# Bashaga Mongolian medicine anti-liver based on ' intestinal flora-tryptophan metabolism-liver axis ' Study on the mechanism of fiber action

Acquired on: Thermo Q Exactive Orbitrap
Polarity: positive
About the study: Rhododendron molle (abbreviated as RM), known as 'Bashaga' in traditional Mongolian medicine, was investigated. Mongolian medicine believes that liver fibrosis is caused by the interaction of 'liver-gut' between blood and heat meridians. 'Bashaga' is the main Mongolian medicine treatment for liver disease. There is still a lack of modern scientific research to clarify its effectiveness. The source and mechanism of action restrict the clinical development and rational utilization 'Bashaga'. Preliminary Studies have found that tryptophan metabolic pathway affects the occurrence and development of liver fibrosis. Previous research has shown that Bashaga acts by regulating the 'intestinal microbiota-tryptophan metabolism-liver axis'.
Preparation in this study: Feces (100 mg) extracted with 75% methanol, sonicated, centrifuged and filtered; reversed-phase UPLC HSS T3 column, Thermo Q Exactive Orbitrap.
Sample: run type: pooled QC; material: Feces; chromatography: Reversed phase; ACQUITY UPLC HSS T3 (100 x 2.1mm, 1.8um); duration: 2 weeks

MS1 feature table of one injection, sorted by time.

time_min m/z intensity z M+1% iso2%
2.55 265.1186 6.0e5 - - -
2.55 309.1450 5.9e5 - - -
2.55 301.1399 5.8e5 - - -
2.55 283.1406 5.7e5 - - -
2.55 167.0818 5.2e5 - - -
2.55 357.1659 4.9e5 - - -
2.55 298.1403 4.9e5 - - -
2.55 206.1027 4.6e5 - - -
2.55 276.1446 4.6e5 - - -
2.55 284.1245 4.6e5 - - -
2.55 399.1768 4.3e5 - - -
2.55 369.1660 4.1e5 - - -
2.55 149.1077 4.1e5 - - -
2.55 153.0546 4.0e5 - - -
2.55 302.1715 4.0e5 - - -
2.55 298.1289 3.9e5 - - -
2.55 254.1501 3.9e5 - - -
2.55 320.1816 3.8e5 - - -
2.55 112.9673 3.7e5 - - -
2.55 326.1603 3.4e5 - - -
2.55 324.1557 3.4e5 - - -
2.55 244.1659 3.3e5 - - -
2.55 314.1604 2.9e5 - - -
2.58 212.0921 2.3e6 - - -
2.58 245.1501 1.6e6 - - -
2.58 310.1764 1.2e6 - - -
2.58 239.1031 1.0e6 - - -
2.58 241.1185 1.0e6 - - -
2.58 184.1084 1.0e6 - - -
2.58 269.1137 9.2e5 - - -
2.58 318.1663 8.9e5 - - -
2.58 257.1136 8.2e5 - - -
2.58 238.1077 7.8e5 - - -
2.58 282.1453 7.1e5 - - -
2.58 266.1251 6.9e5 - - -
2.58 300.1558 6.6e5 - - -
2.58 479.1881 5.8e5 - - -
2.58 160.0760 5.6e5 - - -
2.58 268.1296 5.6e5 - - -
2.58 299.1246 5.3e5 - - -
2.58 193.0976 5.2e5 - - -
2.58 353.1714 5.0e5 - - -
2.58 216.0871 4.3e5 - - -
2.58 330.1662 4.1e5 - - -
2.58 159.0767 4.1e5 - - -
2.58 251.1026 3.1e5 - - -
2.58 296.1245 3.1e5 - - -
2.62 297.1449 2.1e6 - - -
2.62 228.1346 2.0e6 - - -
2.62 225.1237 1.9e6 - - -
2.62 253.1549 1.7e6 - - -
2.62 254.1390 1.5e6 - - -
2.62 252.1232 1.3e6 - - -
2.62 280.1660 1.1e6 - - -
2.62 288.1920 1.0e6 - - -
2.62 154.0865 9.0e5 - - -
2.62 318.2026 8.5e5 - - -
2.62 241.1549 7.6e5 - - -
2.62 332.1818 7.1e5 - - -
2.62 266.1390 6.1e5 - - -
2.62 323.1605 5.1e5 - - -
2.62 332.1476 5.0e5 - - -
2.62 312.1555 4.7e5 - - -
2.62 151.1233 4.7e5 - - -
2.62 344.1817 3.7e5 - - -
2.62 213.0873 3.7e5 - - -
2.62 341.1824 3.3e5 - - -
2.62 339.1554 3.2e5 - - -
2.62 252.1346 3.1e5 - - -
2.65 281.1500 2.1e6 - - -
2.65 167.0567 1.6e6 - - -
2.65 111.9689 1.5e6 - - -
2.65 208.1336 1.4e6 - - -
2.65 181.1338 1.1e6 - - -
2.65 231.1455 1.1e6 - - -
2.65 200.0921 8.9e5 - - -
2.65 346.1975 8.7e5 - - -
2.65 234.1241 8.7e5 - - -
2.65 295.1293 7.6e5 - - -
2.65 270.1453 6.9e5 - - -
2.65 272.1608 6.9e5 - - -
2.65 371.1927 6.4e5 - - -
2.65 238.1440 5.9e5 - - -
2.65 213.1601 5.3e5 - - -
2.65 316.1871 4.4e5 - - -
2.65 235.1080 4.1e5 - - -
2.69 279.1342 2.3e6 1 21 -
2.69 248.1144 1.9e6 - - -
2.69 243.1343 1.4e6 - - -
2.69 227.9956 1.1e6 - - -
2.69 329.1822 7.0e5 - - -
2.69 259.1656 5.9e5 - - -
2.69 206.1178 5.5e5 - - -
2.69 350.1716 5.0e5 - - -
2.69 325.1398 4.9e5 - - -
2.69 282.1815 4.3e5 - - -
2.69 355.1503 4.3e5 - - -
2.69 358.1973 3.4e5 - - -
2.69 343.1979 3.3e5 - - -
2.72 260.1608 2.1e6 - - -
2.72 219.1342 2.0e6 - - -
2.72 149.0600 1.6e6 - - -
2.72 103.0548 1.2e6 - - -
2.72 131.0495 1.2e6 - - -
2.72 360.2134 1.1e6 - - -
2.72 237.1236 1.1e6 - - -
2.72 148.1123 9.2e5 - - -
2.72 242.1501 9.1e5 - - -
2.72 199.1444 8.8e5 - - -
2.72 355.1979 7.0e5 - - -
2.72 219.1132 6.9e5 - - -
2.72 338.1714 5.7e5 - - -
2.72 511.2922 4.6e5 - - -
2.72 154.9672 3.7e5 - - -
2.72 214.1077 3.6e5 - - -
2.72 221.0923 3.5e5 - - -
2.72 294.1338 3.0e5 - - -
2.72 260.1133 2.9e5 - - -
2.76 154.0502 2.1e6 - - -
2.76 116.0711 2.0e6 - - -
2.76 202.1077 1.6e6 - - -
2.76 220.1547 1.3e6 - - -
2.76 339.1918 1.2e6 - - -
2.76 314.2076 1.1e6 - - -
2.76 218.0927 9.2e5 - - -
2.76 277.1759 9.0e5 - - -
2.76 216.1234 8.8e5 - - -
2.76 184.0972 8.8e5 - - -
2.76 302.1391 8.8e5 - - -
2.76 110.5222 8.6e5 - - -
2.76 293.1498 7.2e5 - - -
2.76 362.2079 5.9e5 - - -
2.76 140.0709 5.8e5 - - -
2.76 301.1762 5.7e5 - - -
2.76 125.9645 5.6e5 - - -
2.76 389.2033 5.6e5 - - -
2.76 114.9675 5.1e5 - - -
2.76 291.1341 5.0e5 - - -
2.76 340.1870 4.6e5 - - -
2.76 280.1548 4.6e5 - - -
2.76 220.1088 4.5e5 - - -
2.76 348.1559 4.3e5 - - -
2.76 295.2019 4.0e5 - - -
2.76 255.1706 4.0e5 - - -
2.76 250.1440 3.9e5 - - -
2.76 318.1451 3.6e5 - - -
2.76 366.1662 3.5e5 - - -
2.76 330.2026 3.4e5 - - -
2.76 204.1598 3.2e5 - - -
2.76 117.9600 2.5e5 - - -
2.79 541.3393 2.0e6 1 27 -
2.79 254.1025 1.9e6 - - -
2.79 304.1869 1.2e6 - - -
2.79 253.1186 1.1e6 - - -
2.79 281.1863 7.6e5 - - -
2.79 274.1766 6.5e5 - - -
2.79 290.1714 6.5e5 - - -
2.79 228.0691 5.9e5 - - -
2.79 191.0707 5.6e5 - - -
2.79 374.2289 5.1e5 - - -
2.79 357.2133 4.7e5 - - -
2.79 200.0557 4.5e5 - - -
2.79 230.1506 4.2e5 - - -
2.79 183.0768 4.1e5 - - -
2.79 264.1596 3.3e5 - - -
2.79 378.2025 2.4e5 - - -
2.83 158.0273 7.9e5 - - -
2.83 319.1516 6.7e5 - - -
2.83 207.0768 4.9e5 - - -
2.86 261.1448 1.9e6 - - -
2.86 230.0485 1.4e6 - - -
2.86 324.2173 9.5e5 - - -
2.86 305.1708 9.2e5 - - -
2.86 150.0553 5.6e5 - - -
2.86 381.2274 4.8e5 - - -
2.86 287.0700 3.8e5 - - -
2.86 170.0604 2.9e5 - - -
2.90 311.1605 2.3e6 1 13 -
2.90 319.1656 2.2e6 - - -
2.90 248.1495 2.0e6 - - -
2.90 146.0604 2.0e6 - - -
2.90 335.1607 1.8e6 - - -
2.90 198.1129 1.4e6 - - -
2.90 328.2233 1.4e6 - - -
2.90 249.1236 1.1e6 - - -
2.90 110.5223 1.1e6 - - -
2.90 245.1611 7.7e5 - - -
2.90 305.1499 6.5e5 - - -
2.90 235.1444 5.8e5 - - -
2.90 303.1344 4.8e5 - - -
2.90 288.1810 4.5e5 - - -
2.90 381.1856 4.3e5 - - -
2.90 351.1919 4.0e5 - - -
2.90 337.1397 4.0e5 - - -
2.90 328.1869 3.9e5 - - -
2.90 132.0812 3.8e5 - - -
2.90 345.1816 3.5e5 - - -
2.90 277.1549 3.4e5 - - -
2.90 338.2075 3.3e5 - - -
2.90 252.1597 2.7e5 - - -
